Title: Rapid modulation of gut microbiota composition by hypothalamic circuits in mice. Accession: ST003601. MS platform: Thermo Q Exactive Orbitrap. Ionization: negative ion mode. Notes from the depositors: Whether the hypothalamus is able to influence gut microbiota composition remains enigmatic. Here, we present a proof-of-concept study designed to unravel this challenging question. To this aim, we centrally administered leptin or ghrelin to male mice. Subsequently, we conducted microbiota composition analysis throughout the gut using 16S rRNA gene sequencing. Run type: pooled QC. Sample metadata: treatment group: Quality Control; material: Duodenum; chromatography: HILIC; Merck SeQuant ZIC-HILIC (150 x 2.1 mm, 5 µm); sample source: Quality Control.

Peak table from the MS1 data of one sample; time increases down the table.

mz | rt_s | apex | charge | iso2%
236.1003 | 990 | 2.6e5 | - | -
533.1049 | 990 | 1.4e5 | - | -
258.0819 | 990 | 1.4e5 | - | -
209.0817 | 990 | 1.1e5 | - | -
246.1084 | 990 | 5.8e4 | - | -
309.0796 | 993 | 8.1e4 | - | -
299.0956 | 993 | 7.9e4 | - | -
251.1001 | 993 | 5.0e4 | - | -
255.0100 | 993 | 4.0e4 | - | -
114.0208 | 993 | 3.4e4 | - | -
162.0572 | 993 | 3.1e4 | - | -
144.9246 | 993 | 2.8e4 | - | -
94.0122 | 996 | 7.0e4 | - | -
69.0095 | 996 | 4.2e4 | - | -
129.0330 | 996 | 4.0e4 | - | -
91.0264 | 999 | 1.8e5 | - | -
96.0100 | 999 | 5.7e4 | - | -
255.1099 | 1003 | 2.5e5 | - | -
216.8773 | 1003 | 1.4e5 | - | -
207.9192 | 1003 | 8.9e4 | - | -
272.1727 | 1003 | 4.5e4 | - | -
134.0010 | 1003 | 3.3e4 | - | -
183.0050 | 1003 | 3.2e4 | - | -
214.8805 | 1006 | 5.0e5 | - | -
164.8372 | 1006 | 4.1e5 | - | -
90.9810 | 1006 | 4.0e5 | - | -
225.0999 | 1006 | 2.2e5 | - | -
191.8561 | 1006 | 1.5e5 | - | -
184.9936 | 1006 | 8.5e4 | - | -
241.8992 | 1006 | 7.5e4 | - | -
451.2705 | 1006 | 3.4e4 | - | -
172.0625 | 1006 | 3.1e4 | - | -
127.0526 | 1006 | 3.0e4 | - | -
568.3102 | 1009 | 1.1e5 | - | -
116.9085 | 1009 | 4.4e4 | - | -
217.9923 | 1009 | 4.1e4 | - | -
153.0317 | 1009 | 3.6e4 | - | -
91.0403 | 1009 | 3.2e4 | - | -
185.0133 | 1012 | 9.4e4 | - | -
243.0097 | 1012 | 3.5e4 | - | -
